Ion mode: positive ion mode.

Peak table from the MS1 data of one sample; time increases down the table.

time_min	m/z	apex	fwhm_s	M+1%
17.70	342.262	4.1e1	7	-
17.71	429.369	1.2e2	6	-
17.71	608.290	5.3e1	9	-
17.71	569.414	4.9e1	4	-
17.72	430.373	6.0e1	6	-
17.78	229.142	3.5e1	3	-
17.80	607.296	9.2e1	4	-
17.80	905.449	8.8e1	3	-
17.81	313.902	1.4e2	5	-
17.81	304.892	1.3e2	3	-
17.81	880.461	9.4e1	3	-
17.81	595.466	8.9e1	2	-
17.82	185.988	1.2e2	3	-
17.82	102.965	9.3e1	2	-
17.82	102.507	8.6e1	4	-
17.82	527.204	7.5e1	2	-
17.82	100.229	6.2e1	3	-
17.83	135.973	1.2e2	3	-
17.83	256.887	1.2e2	3	-
17.83	276.894	8.5e1	3	-
17.83	268.887	7.6e1	3	-
17.83	299.875	7.2e1	7	-
17.83	547.699	5.9e1	4	-
17.83	248.861	1.2e2	3	-
17.83	146.981	1.1e2	8	-
17.83	105.960	7.9e1	3	-
17.83	285.902	4.0e1	4	-
17.84	153.959	9.6e1	7	-
17.84	238.896	6.4e1	4	-
17.84	108.517	3.5e1	4	-
17.84	444.838	3.5e1	4	-
17.85	155.970	9.8e1	9	-
17.85	124.960	8.7e1	8	-
17.85	109.968	8.7e1	7	-
17.85	195.990	8.0e1	4	-
17.85	246.864	5.3e1	2	-
17.85	239.899	4.4e1	2	-
17.86	496.243	1.4e2	6	70
17.86	126.969	1.1e2	10	-
17.86	111.973	6.4e1	3	-
17.86	179.992	5.2e1	7	-
17.87	149.990	1.1e2	4	-
17.89	149.988	1.0e2	8	-
17.89	296.863	6.4e1	6	-
17.89	158.003	5.9e1	12	-
17.89	294.862	4.8e1	5	-
17.89	201.973	7.6e1	3	-
17.89	302.883	5.3e1	3	-
17.90	277.858	6.3e1	12	-
17.90	241.881	5.7e1	8	-
17.90	263.867	5.4e1	4	-
17.91	185.986	3.7e1	3	-
17.93	110.951	5.6e1	8	-
17.94	110.018	1.1e2	9	-
17.94	147.937	9.5e1	7	-
17.94	122.966	5.1e1	10	-
17.94	245.859	4.4e1	12	-
17.94	254.890	3.7e1	4	-
17.94	260.879	5.5e1	5	-
17.94	366.788	3.5e1	4	-
17.95	112.958	1.4e2	13	-
17.95	289.884	7.0e1	8	-
17.95	255.848	5.0e1	4	-
17.95	114.222	4.8e1	12	-
17.95	114.278	4.8e1	10	-
17.95	365.786	4.3e1	7	-
17.95	185.987	4.3e1	10	-
17.96	318.787	5.7e1	12	-
17.96	270.878	4.3e1	11	-
17.96	188.971	3.6e1	4	-
17.96	474.688	3.5e1	2	-
17.97	485.723	3.7e1	6	-
17.98	363.786	9.5e1	15	-
17.98	149.934	9.2e1	13	-
17.98	291.877	4.8e1	8	-
17.98	361.788	3.9e1	7	-
17.99	244.864	8.3e1	6	-
17.99	265.868	4.9e1	5	-
17.99	382.840	3.9e1	5	-
18.00	478.684	4.9e1	5	-
18.00	136.461	3.9e1	9	-
18.00	263.866	1.0e2	8	-
18.00	294.867	5.9e1	4	-
18.00	285.889	5.9e1	10	-
18.00	477.680	4.4e1	4	-
18.01	408.780	8.2e1	15	-
18.02	501.682	3.8e1	6	-
18.02	643.585	3.5e1	4	-
18.03	299.877	8.1e1	4	-
18.03	405.756	7.2e1	5	-
18.03	383.831	6.2e1	4	-
18.03	281.850	4.1e1	17	-
18.03	474.683	3.9e1	7	-
18.03	262.865	3.6e1	4	-
18.04	156.975	8.2e1	4	-
18.04	480.691	6.4e1	5	-
18.04	277.861	6.2e1	8	-
18.04	595.614	4.1e1	8	-
18.04	100.963	3.8e1	7	-
18.04	592.613	3.7e1	7	-
